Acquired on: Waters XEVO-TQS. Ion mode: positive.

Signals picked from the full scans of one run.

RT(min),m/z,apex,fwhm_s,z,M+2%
19.28,141.930,3.8e6,35,-,-
19.28,142.186,3.6e6,63,-,-
19.28,251.789,3.2e6,41,-,-
19.34,275.220,6.2e6,313,-,-
19.34,171.124,4.4e6,51,-,-
19.34,185.336,3.8e6,32,-,-
19.34,207.936,3.7e6,22,-,-
19.34,191.162,3.5e6,35,-,-
19.34,151.853,3.5e6,28,-,-
19.34,208.832,3.5e6,35,-,-
19.34,208.128,3.5e6,32,-,-
19.34,140.969,3.4e6,22,-,-
19.39,275.284,5.7e6,250,-,-
19.39,164.786,5.0e6,60,-,-
19.39,210.753,4.9e6,25,-,-
19.39,202.046,4.5e6,79,-,-
19.39,124.643,4.5e6,92,-,-
19.39,223.941,4.4e6,98,-,-
19.39,201.086,4.3e6,35,-,-
19.39,126.116,4.0e6,28,-,-
19.39,294.937,3.6e6,54,-,-
19.39,187.129,3.0e6,35,-,-
19.44,182.648,4.5e6,104,-,-
19.44,180.215,3.4e6,25,-,-
19.44,192.891,3.4e6,16,-,-
19.49,164.914,5.0e6,161,-,-
19.49,181.559,3.8e6,66,-,-
19.55,165.106,4.0e6,35,-,-
19.55,224.901,3.7e6,60,-,-
19.55,138.280,3.6e6,28,-,-
19.55,364.203,3.5e6,19,-,-
19.60,205.247,5.1e6,127,-,-
19.60,191.034,4.5e6,32,-,-
19.60,251.981,4.3e6,35,-,-
19.60,193.147,4.0e6,28,-,-
19.60,81.491,4.0e6,19,-,-
19.60,137.960,3.6e6,25,-,-
19.60,125.860,3.0e6,25,-,-
19.65,274.836,6.6e6,354,-,-
19.65,279.381,5.9e6,168,-,-
19.65,243.339,5.0e6,44,-,-
19.65,146.667,5.0e6,231,-,-
19.65,181.495,4.2e6,28,-,-
19.65,201.790,3.4e6,44,-,-
19.71,81.235,4.7e6,32,-,-
19.71,154.158,4.5e6,41,-,-
19.71,252.237,4.4e6,35,-,-
19.71,127.140,4.0e6,35,-,-
19.71,126.180,3.9e6,35,-,-
19.71,199.933,3.7e6,54,-,-
19.71,212.097,3.7e6,51,-,-
19.71,363.947,3.4e6,47,-,-
19.71,327.138,3.2e6,19,-,-
19.76,117.985,4.3e6,41,-,-
19.76,172.020,3.9e6,28,-,-
19.76,201.854,3.8e6,25,-,-
19.76,363.819,3.3e6,25,-,-
19.81,242.762,4.9e6,89,-,-
19.81,208.128,4.9e6,16,-,-
19.81,275.348,4.4e6,108,-,-
19.81,153.902,4.2e6,76,-,-
19.81,192.955,3.9e6,19,-,-
19.81,114.208,3.9e6,28,-,-
19.81,212.033,3.6e6,35,-,-
19.81,144.491,3.4e6,35,-,-
19.86,122.403,4.9e6,60,-,-
19.86,228.038,4.9e6,158,-,-
19.86,138.216,4.1e6,28,-,-
19.86,125.988,3.4e6,22,-,-
19.86,199.869,3.1e6,28,-,-
19.92,210.112,5.1e6,180,-,-
19.92,228.294,4.0e6,32,-,-
19.92,195.004,4.0e6,79,-,-
19.92,201.918,3.9e6,54,-,-
19.92,228.230,3.9e6,51,-,-
19.92,222.852,3.8e6,41,-,-
19.92,151.917,3.7e6,13,-,-
19.97,124.643,5.0e6,41,-,-
19.97,199.997,4.6e6,60,-,-
19.97,81.363,4.6e6,35,-,-
19.97,294.873,4.2e6,35,-,-
19.97,141.738,3.8e6,22,-,-
19.97,275.924,3.6e6,25,-,-
20.02,228.166,4.1e6,44,-,-
20.02,222.916,3.9e6,38,-,-
20.02,171.956,3.3e6,32,-,-
20.02,181.559,3.3e6,22,-,-
20.07,198.653,5.6e6,275,-,-
20.07,345.702,5.3e6,272,-,-
20.07,204.671,4.8e6,38,-,-
20.07,208.896,4.5e6,89,-,-
20.07,223.877,4.4e6,63,-,-
20.07,295.001,4.1e6,38,-,-
20.13,336.676,5.9e6,44,-,-
20.13,195.196,5.6e6,278,-,-
20.13,312.478,5.3e6,82,-,-
20.13,304.284,5.0e6,47,-,-
20.13,117.921,4.6e6,47,-,-
20.13,226.950,4.6e6,123,-,-
20.13,202.238,4.6e6,76,-,-
